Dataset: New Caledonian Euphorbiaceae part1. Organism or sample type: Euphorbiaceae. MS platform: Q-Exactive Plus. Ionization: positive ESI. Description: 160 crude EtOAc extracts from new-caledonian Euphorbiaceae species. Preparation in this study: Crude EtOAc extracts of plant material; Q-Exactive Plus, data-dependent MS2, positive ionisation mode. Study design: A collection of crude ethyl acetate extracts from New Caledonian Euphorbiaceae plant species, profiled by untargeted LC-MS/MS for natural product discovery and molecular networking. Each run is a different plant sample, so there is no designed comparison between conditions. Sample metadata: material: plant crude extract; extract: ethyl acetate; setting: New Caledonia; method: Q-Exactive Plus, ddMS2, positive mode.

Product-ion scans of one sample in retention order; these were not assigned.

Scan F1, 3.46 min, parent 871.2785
{"mz_values": [621.457, 454.116, 453.115, 441.152, 440.145, 437.121, 435.105, 425.122, 424.108, 423.105, 422.096, 410.096, 409.089, 405.092, 404.086, 403.079, 401.122, 390.065, 389.063, 381.095, 374.074], "intensity_values": [10, 44, 356, 80, 183, 30, 48, 100, 95, 835, 110, 35, 15, 187, 1000, 10, 41, 40, 231, 40, 40]}

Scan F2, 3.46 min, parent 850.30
{"mz_values": [402.126, 401.123, 386.099, 383.112, 382.101, 381.097, 370.101, 369.097, 363.084, 353.101, 352.091, 351.086, 342.105, 341.102, 338.077, 323.092, 313.107, 309.075, 249.076, 235.059, 233.081, 231.065, 219.064, 197.045, 191.070, 183.065, 169.049, 167.070], "intensity_values": [293, 1000, 164, 140, 254, 667, 252, 681, 90, 186, 98, 191, 139, 377, 140, 81, 93, 130, 187, 305, 129, 321, 116, 83, 230, 90, 96, 84]}

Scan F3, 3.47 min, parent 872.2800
{"mz_values": [454.119, 453.115, 442.157, 441.152, 440.144, 438.127, 437.117, 436.107, 435.104, 426.124, 425.119, 424.108, 423.105, 422.096, 410.097, 409.090, 408.079, 406.094, 405.091, 404.086, 403.079, 401.122, 395.074, 390.066, 389.063, 381.097, 375.080, 374.077], "intensity_values": [137, 303, 13, 106, 148, 12, 44, 12, 39, 28, 104, 291, 837, 107, 37, 33, 12, 42, 406, 1000, 11, 48, 13, 84, 241, 27, 14, 43]}

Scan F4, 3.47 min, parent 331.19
{"mz_values": [331.190, 313.180, 253.158, 239.143, 215.106, 213.127, 213.091, 211.112, 203.106, 201.090, 199.112, 197.096, 189.091, 187.111, 185.096, 175.112, 173.096, 171.080, 169.101, 163.075, 161.096, 159.080, 157.101, 147.080, 123.044, 121.065, 95.049, 69.070], "intensity_values": [1000, 145, 165, 231, 380, 292, 155, 279, 568, 225, 198, 176, 333, 333, 360, 404, 372, 201, 271, 215, 875, 225, 262, 269, 155, 560, 154, 336]}

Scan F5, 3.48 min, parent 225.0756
{"mz_values": [225.075, 211.058, 210.052, 197.044, 195.029, 192.041, 182.057, 181.049, 179.034, 169.086, 169.049, 167.034, 164.047, 163.039, 154.062, 153.055, 152.047, 151.039, 149.023, 139.075, 139.039, 136.052, 135.044, 124.052, 123.044, 122.036, 121.028, 107.049], "intensity_values": [1000, 25, 245, 91, 56, 35, 323, 180, 25, 36, 34, 263, 29, 31, 24, 23, 77, 39, 45, 28, 41, 60, 45, 19, 37, 21, 28, 19]}

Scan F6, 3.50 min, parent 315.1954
{"mz_values": [315.195, 297.184, 255.175, 227.106, 215.143, 213.127, 212.201, 201.127, 199.112, 187.111, 185.096, 173.096, 171.117, 161.096, 159.080, 157.100, 149.096, 147.080, 145.101, 143.085, 135.080, 121.101, 119.086, 107.086, 105.070, 95.086, 85.029, 69.070], "intensity_values": [712, 299, 378, 520, 364, 309, 271, 383, 300, 310, 238, 323, 256, 649, 248, 306, 513, 1000, 207, 250, 326, 667, 498, 258, 348, 208, 217, 239]}

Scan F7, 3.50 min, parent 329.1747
{"mz_values": [329.174, 311.165, 283.168, 269.152, 257.153, 257.117, 255.101, 241.121, 239.106, 231.102, 230.125, 229.122, 227.107, 215.107, 213.127, 213.091, 211.111, 203.106, 201.091, 199.112, 197.096, 189.091, 187.112, 185.095, 173.096, 163.076, 137.060, 99.081], "intensity_values": [1000, 27, 14, 10, 12, 17, 12, 9, 12, 8, 38, 410, 24, 40, 13, 9, 29, 18, 11, 11, 11, 5, 28, 16, 5, 16, 8, 10]}

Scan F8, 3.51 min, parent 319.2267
{"mz_values": [319.225, 301.216, 287.019, 283.205, 277.216, 264.172, 263.163, 255.210, 213.127, 189.127, 187.148, 185.132, 173.096, 171.116, 165.092, 161.096, 147.080, 145.101, 135.117, 133.101, 123.117, 121.101, 121.065, 119.086, 109.101, 107.086, 95.086, 93.070], "intensity_values": [400, 337, 148, 140, 306, 239, 146, 198, 151, 140, 145, 190, 150, 149, 172, 313, 1000, 144, 360, 248, 136, 497, 396, 400, 269, 317, 264, 196]}

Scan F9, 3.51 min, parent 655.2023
{"mz_values": [401.160, 389.158, 387.108, 371.148, 370.142, 357.133, 351.122, 323.128, 247.097, 235.096, 235.060, 233.080, 221.081, 219.101, 217.085, 210.048, 209.044, 207.065, 205.086, 202.098, 201.091, 191.106, 189.090, 181.049, 175.076, 167.070, 153.055, 151.075], "intensity_values": [104, 59, 81, 53, 60, 60, 27, 29, 41, 41, 90, 72, 31, 39, 57, 50, 1000, 22, 46, 26, 24, 31, 81, 273, 33, 92, 42, 110]}

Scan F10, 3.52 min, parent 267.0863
{"mz_values": [267.086, 253.066, 252.062, 251.055, 238.042, 237.039, 234.052, 233.044, 225.127, 224.063, 223.060, 222.016, 221.044, 220.032, 219.029, 216.041, 208.073, 207.063, 206.057, 205.049, 203.034, 193.049, 191.034, 189.053, 188.047, 177.055, 175.039, 160.052], "intensity_values": [909, 27, 381, 59, 61, 1000, 35, 22, 27, 16, 156, 29, 116, 19, 309, 56, 14, 15, 144, 40, 24, 23, 58, 16, 89, 15, 28, 22]}

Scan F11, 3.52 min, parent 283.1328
{"mz_values": [283.132, 268.109, 265.194, 255.138, 252.058, 240.114, 238.130, 237.127, 231.900, 227.143, 223.148, 223.112, 213.091, 209.132, 208.883, 198.099, 197.096, 196.088, 195.117, 195.080, 181.065, 171.117, 169.101, 147.080, 145.101, 119.086, 109.101, 95.086], "intensity_values": [119, 230, 57, 222, 62, 68, 59, 500, 43, 69, 48, 174, 194, 49, 37, 87, 1000, 681, 60, 618, 41, 26, 52, 47, 52, 54, 43, 54]}

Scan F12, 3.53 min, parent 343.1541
{"mz_values": [343.154, 311.197, 297.148, 283.133, 279.138, 256.109, 255.137, 255.101, 241.156, 237.127, 229.086, 227.144, 225.091, 217.086, 215.107, 214.099, 213.091, 210.101, 209.096, 201.091, 199.113, 197.096, 185.096, 161.060, 148.087, 119.061, 106.065, 97.065], "intensity_values": [697, 192, 382, 723, 254, 218, 715, 260, 108, 417, 389, 205, 325, 115, 194, 174, 310, 93, 1000, 293, 105, 946, 121, 376, 211, 198, 319, 111]}

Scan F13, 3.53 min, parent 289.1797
{"mz_values": [289.179, 271.169, 243.138, 229.122, 211.111, 204.110, 203.106, 201.090, 191.106, 177.091, 166.130, 165.127, 163.075, 151.075, 149.059, 138.063, 137.060, 135.116, 135.081, 131.049, 123.117, 123.080, 121.101, 121.065, 109.101, 107.086, 95.086, 81.070], "intensity_values": [148, 65, 62, 73, 49, 55, 740, 37, 74, 53, 47, 838, 431, 55, 56, 49, 1000, 40, 44, 166, 127, 73, 125, 55, 42, 46, 51, 42]}

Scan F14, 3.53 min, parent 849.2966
{"mz_values": [413.122, 402.125, 401.122, 386.099, 383.112, 382.101, 381.096, 373.127, 370.102, 369.096, 363.086, 353.101, 352.094, 351.086, 341.102, 338.078, 323.090, 309.075, 281.080, 249.076, 235.060, 233.081, 231.065, 219.065, 197.044, 191.070, 183.064, 167.070], "intensity_values": [74, 133, 1000, 125, 129, 112, 790, 75, 148, 657, 119, 204, 92, 182, 332, 162, 94, 162, 73, 183, 340, 110, 312, 80, 73, 245, 73, 108]}

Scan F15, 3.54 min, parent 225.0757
{"mz_values": [225.075, 210.052, 209.041, 197.044, 195.029, 192.042, 182.057, 181.049, 180.041, 169.086, 169.049, 167.034, 164.047, 163.038, 155.974, 154.062, 153.054, 152.046, 151.039, 149.023, 139.075, 139.039, 138.067, 136.052, 135.044, 125.059, 123.044, 121.028], "intensity_values": [1000, 235, 22, 95, 59, 31, 312, 190, 23, 39, 31, 277, 34, 33, 20, 27, 25, 74, 37, 50, 33, 29, 21, 70, 33, 20, 29, 21]}

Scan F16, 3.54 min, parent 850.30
{"mz_values": [402.126, 401.123, 386.099, 383.112, 382.100, 381.096, 370.100, 369.096, 363.086, 353.101, 352.092, 351.086, 342.105, 341.102, 338.078, 313.106, 309.075, 281.080, 249.076, 235.059, 233.080, 232.068, 231.065, 219.065, 191.070, 181.049, 169.049, 167.070], "intensity_values": [374, 1000, 146, 168, 312, 826, 265, 810, 116, 180, 136, 190, 104, 388, 167, 99, 171, 95, 205, 352, 143, 95, 360, 100, 289, 89, 109, 117]}

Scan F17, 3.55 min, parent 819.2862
{"mz_values": [383.112, 372.115, 371.112, 356.090, 355.115, 353.102, 352.091, 351.086, 343.116, 339.086, 325.107, 324.062, 323.090, 321.075, 311.092, 310.082, 283.096, 279.065, 251.070, 249.076, 235.059, 203.070, 201.054, 189.055, 169.049, 167.070, 161.059, 63.999], "intensity_values": [90, 110, 1000, 40, 44, 298, 70, 496, 57, 245, 36, 38, 112, 55, 158, 22, 56, 118, 22, 47, 142, 55, 81, 42, 61, 24, 106, 160]}

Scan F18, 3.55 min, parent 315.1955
{"mz_values": [315.195, 297.184, 279.174, 255.173, 251.178, 245.080, 239.142, 227.179, 227.106, 213.127, 213.091, 211.147, 209.132, 199.112, 197.133, 187.111, 185.132, 185.096, 183.117, 171.117, 163.075, 161.096, 157.101, 147.080, 121.101, 119.086, 107.085, 95.086], "intensity_values": [365, 1000, 190, 149, 236, 203, 151, 160, 238, 175, 183, 173, 296, 211, 148, 185, 209, 155, 168, 448, 298, 178, 162, 287, 174, 184, 187, 179]}

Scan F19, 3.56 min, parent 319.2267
{"mz_values": [301.144, 273.148, 231.101, 225.164, 201.164, 201.091, 189.127, 183.117, 163.112, 159.116, 157.101, 149.096, 147.116, 147.080, 145.101, 135.117, 133.101, 131.086, 121.101, 121.065, 119.086, 109.101, 107.086, 105.070, 95.086, 93.070, 83.049, 81.070], "intensity_values": [810, 1000, 799, 571, 666, 650, 948, 489, 507, 674, 596, 538, 849, 679, 732, 627, 825, 729, 820, 961, 837, 945, 941, 823, 813, 547, 695, 972]}

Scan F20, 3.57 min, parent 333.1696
{"mz_values": [333.169, 283.133, 273.111, 255.137, 241.122, 223.112, 215.106, 213.127, 213.091, 205.085, 204.078, 203.070, 201.090, 199.075, 191.070, 189.091, 187.075, 177.091, 175.075, 173.059, 171.080, 163.075, 161.060, 159.080, 147.080, 145.064, 123.044, 69.070], "intensity_values": [542, 279, 737, 275, 946, 256, 389, 303, 577, 757, 941, 615, 291, 882, 467, 295, 725, 413, 651, 722, 1000, 908, 265, 445, 415, 247, 641, 455]}

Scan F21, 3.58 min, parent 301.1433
{"mz_values": [301.143, 283.132, 259.097, 255.137, 241.122, 231.102, 228.113, 227.107, 223.111, 217.086, 215.106, 213.127, 213.091, 211.075, 209.096, 203.070, 201.091, 199.112, 189.091, 187.075, 185.096, 175.075, 173.059, 171.080, 159.080, 109.101, 83.049, 81.070], "intensity_values": [980, 752, 216, 324, 718, 232, 337, 216, 336, 369, 206, 320, 298, 236, 316, 412, 1000, 199, 231, 252, 248, 333, 395, 290, 201, 465, 872, 229]}

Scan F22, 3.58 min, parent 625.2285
{"mz_values": [421.127, 393.133, 387.106, 378.108, 375.121, 365.138, 361.107, 350.114, 343.117, 333.111, 299.091, 249.075, 236.063, 235.060, 231.101, 223.060, 219.101, 207.065, 197.044, 187.075, 181.085, 181.049, 168.073, 167.070, 159.080, 124.052, 107.049, 79.055], "intensity_values": [92, 223, 57, 91, 63, 139, 79, 34, 43, 52, 32, 50, 51, 857, 72, 73, 67, 74, 63, 216, 43, 33, 38, 1000, 78, 41, 271, 44]}

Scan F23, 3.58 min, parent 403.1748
{"mz_values": [403.175, 388.151, 385.164, 353.137, 344.124, 325.142, 321.111, 293.115, 250.117, 249.112, 231.101, 222.120, 221.117, 221.081, 217.085, 207.101, 206.094, 205.085, 192.078, 190.094, 189.091, 181.085, 181.049, 177.054, 175.075, 167.070, 161.096, 157.065], "intensity_values": [102, 59, 30, 36, 41, 34, 25, 37, 25, 305, 32, 65, 1000, 42, 63, 110, 59, 47, 169, 32, 476, 306, 309, 103, 71, 115, 89, 43]}

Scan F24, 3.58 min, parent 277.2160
{"mz_values": [277.215, 163.112, 161.132, 151.111, 149.132, 147.116, 135.117, 133.101, 121.101, 119.086, 111.080, 109.101, 107.086, 105.070, 99.081, 97.065, 95.086, 95.049, 93.070, 91.055, 83.086, 81.070, 79.055, 71.086, 69.070, 67.055, 55.055, 55.019], "intensity_values": [607, 168, 173, 160, 250, 294, 499, 264, 444, 224, 185, 301, 739, 245, 183, 152, 474, 133, 1000, 183, 221, 625, 518, 250, 376, 592, 266, 157]}

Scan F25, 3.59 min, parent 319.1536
{"mz_values": [319.153, 301.143, 283.132, 273.148, 259.132, 259.096, 255.139, 245.116, 245.080, 243.101, 241.122, 233.081, 231.101, 217.086, 215.107, 211.075, 209.096, 205.085, 203.106, 203.070, 201.091, 191.071, 189.091, 187.075, 137.060, 109.101, 83.050, 55.018], "intensity_values": [181, 498, 156, 445, 166, 342, 181, 246, 213, 209, 311, 154, 568, 452, 186, 224, 172, 212, 197, 570, 1000, 172, 342, 466, 162, 667, 892, 167]}

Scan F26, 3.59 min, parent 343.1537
{"mz_values": [343.153, 297.148, 284.137, 283.133, 283.101, 279.137, 256.107, 255.138, 255.101, 253.158, 251.143, 237.128, 227.143, 227.106, 225.090, 214.098, 213.091, 211.112, 209.096, 199.111, 198.103, 197.096, 185.096, 163.075, 161.059, 159.081, 151.039, 137.059], "intensity_values": [554, 101, 55, 1000, 46, 57, 54, 523, 113, 296, 107, 167, 111, 112, 57, 51, 263, 89, 410, 87, 88, 521, 241, 46, 49, 46, 357, 104]}

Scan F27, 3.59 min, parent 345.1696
{"mz_values": [345.168, 327.158, 299.164, 285.148, 281.153, 258.120, 257.153, 257.117, 256.108, 255.101, 243.137, 243.101, 233.153, 230.125, 229.122, 229.087, 227.107, 217.122, 216.114, 215.106, 211.111, 201.090, 189.091, 187.075, 173.095, 163.075, 161.060, 135.080], "intensity_values": [40, 29, 78, 67, 32, 78, 188, 1000, 58, 114, 48, 134, 55, 26, 445, 131, 27, 37, 145, 262, 41, 46, 31, 56, 32, 428, 26, 53]}

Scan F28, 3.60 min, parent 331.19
{"mz_values": [313.179, 295.169, 229.123, 229.086, 227.106, 215.106, 203.106, 189.091, 187.075, 181.122, 177.091, 164.079, 163.112, 163.075, 161.096, 149.096, 147.080, 145.065, 137.096, 135.117, 135.080, 125.096, 123.081, 121.101, 121.065, 109.101, 107.086, 95.086], "intensity_values": [66, 47, 24, 29, 23, 29, 33, 53, 25, 60, 206, 49, 99, 1000, 22, 32, 24, 33, 52, 21, 194, 155, 25, 30, 22, 108, 34, 24]}

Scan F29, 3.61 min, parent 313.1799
{"mz_values": [313.179, 295.169, 255.138, 243.102, 229.121, 229.086, 227.107, 217.122, 215.107, 213.127, 203.107, 201.091, 199.112, 189.091, 187.075, 177.091, 163.112, 163.075, 161.060, 151.112, 147.080, 135.080, 123.081, 109.102, 95.086, 83.086, 83.050, 69.070], "intensity_values": [414, 364, 431, 412, 271, 891, 248, 99, 266, 176, 212, 165, 94, 217, 92, 205, 182, 1000, 90, 76, 143, 245, 112, 76, 108, 85, 84, 198]}

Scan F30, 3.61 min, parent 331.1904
{"mz_values": [313.179, 295.168, 229.086, 215.106, 203.107, 201.090, 189.091, 187.075, 181.122, 178.094, 177.091, 175.075, 164.079, 163.112, 163.075, 149.096, 147.080, 145.065, 137.096, 136.084, 135.080, 126.100, 125.096, 123.081, 121.101, 121.065, 109.101, 107.086], "intensity_values": [37, 42, 29, 28, 36, 26, 57, 26, 68, 43, 211, 23, 206, 101, 1000, 29, 35, 27, 55, 31, 187, 26, 160, 34, 32, 26, 126, 44]}

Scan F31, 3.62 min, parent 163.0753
{"mz_values": [163.075, 148.052, 145.065, 136.084, 135.081, 121.065, 119.061, 117.070, 115.054, 113.964, 109.065, 107.086, 107.050, 105.070, 93.070, 91.055, 84.960, 79.055, 55.019], "intensity_values": [412, 106, 23, 54, 1000, 29, 17, 71, 34, 14, 33, 227, 14, 67, 11, 98, 18, 113, 12]}

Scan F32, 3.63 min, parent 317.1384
{"mz_values": [299.128, 284.104, 281.117, 271.133, 271.097, 259.096, 258.120, 257.117, 256.109, 253.122, 245.081, 244.072, 243.101, 242.093, 241.086, 239.106, 234.084, 233.081, 231.065, 229.122, 229.086, 227.070, 225.091, 217.086, 203.070, 199.075, 197.096, 69.034], "intensity_values": [94, 37, 49, 56, 13, 99, 42, 590, 31, 38, 20, 13, 19, 51, 30, 41, 66, 1000, 44, 56, 58, 70, 48, 14, 166, 15, 27, 15]}

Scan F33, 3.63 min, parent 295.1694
{"mz_values": [295.169, 280.146, 277.159, 267.174, 267.138, 266.130, 265.122, 262.135, 253.158, 253.122, 252.151, 252.115, 249.164, 239.107, 238.135, 234.141, 225.127, 225.092, 211.112, 201.091, 189.091, 187.075, 163.075, 133.101, 119.085, 107.086, 95.086, 93.070], "intensity_values": [1000, 368, 146, 166, 81, 208, 124, 139, 132, 174, 107, 125, 109, 99, 61, 87, 114, 80, 91, 96, 231, 115, 88, 271, 64, 77, 122, 75]}

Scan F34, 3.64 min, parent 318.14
{"mz_values": [300.131, 299.127, 284.104, 281.117, 271.132, 260.100, 259.096, 258.120, 257.117, 256.109, 253.122, 245.080, 243.099, 242.093, 241.085, 239.106, 234.084, 233.080, 231.064, 229.121, 229.086, 228.074, 227.070, 225.090, 204.073, 203.070, 199.075, 197.096], "intensity_values": [28, 85, 34, 40, 60, 31, 99, 166, 555, 34, 35, 22, 23, 58, 37, 38, 232, 1000, 45, 44, 56, 22, 82, 49, 36, 175, 17, 25]}

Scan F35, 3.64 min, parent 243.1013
{"mz_values": [243.101, 228.077, 227.070, 225.091, 216.109, 215.106, 215.071, 214.098, 201.090, 200.115, 200.083, 199.111, 199.074, 197.096, 187.111, 187.075, 186.067, 184.088, 183.080, 173.096, 172.088, 171.117, 169.101, 159.117, 159.080, 156.093, 145.064, 143.085], "intensity_values": [1000, 42, 68, 44, 56, 666, 22, 22, 29, 31, 68, 355, 22, 76, 151, 48, 25, 57, 19, 23, 18, 19, 74, 48, 20, 32, 20, 38]}

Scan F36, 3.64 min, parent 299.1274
{"mz_values": [299.127, 284.104, 281.117, 271.132, 267.100, 259.096, 258.120, 257.117, 256.109, 253.122, 243.100, 242.093, 241.085, 239.106, 231.064, 229.122, 229.087, 227.070, 226.098, 225.091, 221.096, 217.086, 215.106, 213.126, 211.112, 201.091, 197.096, 69.034], "intensity_values": [71, 72, 39, 52, 27, 74, 79, 1000, 135, 55, 26, 208, 58, 89, 21, 73, 19, 23, 26, 64, 21, 39, 22, 19, 29, 39, 49, 45]}

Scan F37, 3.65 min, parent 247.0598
{"mz_values": [247.060, 233.040, 232.036, 231.028, 218.016, 217.013, 199.034], "intensity_values": [842, 69, 1000, 14, 47, 624, 13]}

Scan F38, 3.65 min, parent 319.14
{"mz_values": [301.133, 300.131, 285.108, 282.120, 272.136, 261.102, 260.100, 259.122, 259.096, 258.120, 257.116, 254.125, 243.097, 242.090, 240.110, 235.086, 234.084, 233.081, 232.068, 230.125, 230.089, 228.073, 227.070, 226.094, 205.076, 204.073, 203.070, 198.099], "intensity_values": [30, 111, 49, 53, 84, 30, 124, 148, 25, 678, 153, 47, 67, 49, 46, 239, 1000, 379, 43, 50, 60, 80, 30, 65, 28, 172, 96, 28]}

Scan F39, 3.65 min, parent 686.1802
{"mz_values": [671.157, 668.170, 656.131, 653.144, 615.136, 610.126, 602.121, 601.118, 600.107, 588.103, 587.099, 585.120, 584.111, 583.101, 572.109, 569.090, 559.103, 532.080, 531.071, 519.069, 518.064, 517.051, 506.064, 505.058, 388.059, 387.051, 371.058, 370.047], "intensity_values": [121, 124, 172, 93, 59, 55, 237, 58, 111, 74, 555, 84, 105, 60, 66, 72, 79, 148, 280, 183, 1000, 112, 56, 93, 65, 70, 81, 86]}

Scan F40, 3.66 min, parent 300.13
{"mz_values": [300.131, 284.104, 281.117, 271.132, 259.096, 258.120, 257.117, 256.109, 254.125, 253.122, 243.097, 242.093, 241.086, 240.110, 239.106, 238.099, 229.122, 226.096, 225.090, 221.096, 217.086, 215.107, 211.111, 201.091, 197.096, 188.082, 187.075, 69.034], "intensity_values": [24, 56, 34, 57, 47, 332, 1000, 208, 23, 72, 71, 215, 69, 40, 108, 25, 62, 33, 61, 24, 31, 24, 21, 81, 38, 23, 25, 39]}

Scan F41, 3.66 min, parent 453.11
{"mz_values": [415.070, 412.083, 398.055, 397.060, 390.068, 389.068, 388.020, 384.067, 372.060, 371.057, 357.039, 356.034, 341.036, 331.023, 328.027, 324.024, 323.020, 318.989, 318.022, 315.031, 312.145, 311.019, 305.010, 293.010, 289.014, 286.998, 274.999, 114.091], "intensity_values": [267, 273, 47, 523, 73, 742, 194, 162, 167, 1000, 68, 296, 53, 52, 519, 59, 387, 279, 48, 88, 50, 67, 875, 102, 80, 77, 324, 80]}

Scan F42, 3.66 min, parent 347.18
{"mz_values": [315.190, 314.187, 299.163, 281.153, 258.160, 242.162, 242.131, 241.158, 227.143, 227.106, 215.141, 214.134, 213.128, 200.117, 199.111, 185.096, 177.091, 163.075, 161.059, 160.088, 64.076], "intensity_values": [31, 391, 40, 25, 18, 86, 43, 1000, 25, 39, 20, 97, 48, 10, 163, 36, 19, 60, 11, 22, 73]}

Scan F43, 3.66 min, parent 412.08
{"mz_values": [397.060, 392.055, 389.068, 388.023, 374.044, 372.060, 371.057, 370.050, 357.038, 356.034, 343.062, 341.039, 331.997, 331.026, 328.026, 324.024, 323.021, 318.990, 315.032, 311.020, 306.014, 305.010, 301.015, 293.010, 290.995, 289.015, 286.997, 275.000], "intensity_values": [362, 69, 330, 431, 66, 42, 510, 45, 64, 334, 73, 72, 119, 73, 275, 44, 668, 354, 86, 97, 78, 1000, 89, 186, 41, 263, 99, 337]}

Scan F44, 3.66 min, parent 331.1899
{"mz_values": [331.188, 313.180, 295.168, 259.132, 229.123, 229.086, 215.106, 203.106, 201.091, 189.091, 181.122, 177.091, 164.078, 163.112, 163.075, 161.096, 149.096, 147.080, 145.065, 137.096, 135.080, 125.096, 123.080, 121.101, 121.065, 109.101, 107.086, 95.086], "intensity_values": [17, 120, 68, 17, 30, 31, 28, 30, 17, 75, 114, 221, 54, 146, 1000, 25, 37, 47, 51, 45, 153, 116, 32, 16, 17, 90, 31, 17]}

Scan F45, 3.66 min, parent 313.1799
{"mz_values": [313.179, 295.169, 255.138, 243.102, 241.158, 229.121, 229.086, 228.110, 227.106, 215.106, 214.135, 213.127, 211.111, 203.107, 201.091, 199.112, 189.091, 185.096, 177.091, 163.112, 163.075, 151.111, 149.096, 147.080, 135.080, 123.080, 95.086, 69.070], "intensity_values": [202, 164, 114, 136, 390, 114, 270, 75, 1000, 103, 51, 109, 50, 117, 69, 237, 139, 78, 122, 96, 631, 74, 58, 77, 121, 62, 51, 62]}

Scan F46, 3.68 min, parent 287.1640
{"mz_values": [287.164, 269.153, 227.143, 227.107, 213.091, 203.107, 201.091, 199.112, 189.090, 187.112, 185.096, 175.076, 171.080, 167.070, 163.075, 161.097, 159.080, 153.055, 147.117, 137.060, 135.117, 135.044, 121.101, 109.102, 107.086, 97.065, 95.086, 69.070], "intensity_values": [1000, 64, 50, 51, 60, 40, 61, 54, 57, 35, 104, 55, 109, 73, 80, 51, 36, 44, 49, 225, 39, 35, 51, 45, 40, 49, 45, 40]}

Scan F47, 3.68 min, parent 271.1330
{"mz_values": [271.133, 256.109, 254.126, 253.122, 243.138, 239.105, 238.099, 229.122, 228.114, 227.107, 222.104, 221.096, 215.106, 213.091, 211.112, 210.103, 202.094, 201.091, 197.096, 195.080, 193.101, 189.091, 187.075, 183.116, 163.075, 136.084, 135.080, 95.086], "intensity_values": [286, 103, 26, 231, 49, 24, 188, 72, 103, 60, 16, 31, 35, 25, 34, 14, 72, 1000, 18, 12, 26, 12, 14, 11, 71, 13, 326, 12]}

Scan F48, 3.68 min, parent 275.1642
{"mz_values": [275.163, 259.133, 257.154, 247.169, 217.122, 217.086, 215.107, 205.123, 203.107, 201.091, 191.107, 189.091, 187.075, 185.096, 177.091, 175.075, 173.060, 163.075, 161.060, 149.060, 123.044, 109.102, 99.081, 95.086, 85.065, 83.086, 81.070, 55.055], "intensity_values": [148, 120, 288, 61, 149, 66, 121, 59, 133, 203, 94, 1000, 403, 86, 191, 233, 99, 481, 94, 653, 135, 80, 118, 96, 74, 145, 60, 88]}

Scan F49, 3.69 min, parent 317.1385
{"mz_values": [299.128, 284.103, 281.117, 271.133, 271.103, 267.101, 259.096, 258.119, 257.117, 256.109, 253.122, 245.079, 243.099, 242.093, 241.086, 239.106, 234.084, 233.081, 231.065, 229.122, 229.086, 227.070, 225.091, 217.086, 215.105, 203.070, 199.075, 64.899], "intensity_values": [93, 32, 48, 71, 11, 10, 103, 60, 534, 12, 27, 11, 12, 44, 28, 36, 58, 1000, 31, 43, 40, 82, 45, 14, 11, 169, 14, 40]}

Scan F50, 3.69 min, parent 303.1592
{"mz_values": [303.159, 289.142, 285.148, 274.152, 273.148, 271.132, 267.138, 257.153, 243.138, 243.102, 241.120, 239.143, 229.122, 225.128, 215.144, 215.108, 213.127, 201.091, 199.112, 189.091, 187.075, 185.096, 175.075, 173.096, 161.096, 151.039, 109.101, 95.086], "intensity_values": [1000, 34, 112, 35, 404, 40, 44, 109, 82, 36, 39, 74, 35, 84, 41, 34, 59, 125, 77, 136, 59, 40, 30, 45, 55, 80, 34, 35]}

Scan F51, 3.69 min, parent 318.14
{"mz_values": [300.130, 299.127, 284.104, 281.116, 271.132, 260.100, 259.096, 258.120, 257.117, 256.109, 253.122, 243.099, 242.093, 241.086, 239.106, 234.084, 233.080, 231.065, 229.121, 229.086, 228.074, 227.070, 226.095, 225.091, 204.073, 203.070, 197.096, 165.054], "intensity_values": [30, 91, 39, 39, 59, 26, 116, 163, 562, 33, 36, 28, 64, 41, 43, 234, 1000, 56, 48, 60, 20, 83, 20, 59, 35, 199, 31, 79]}
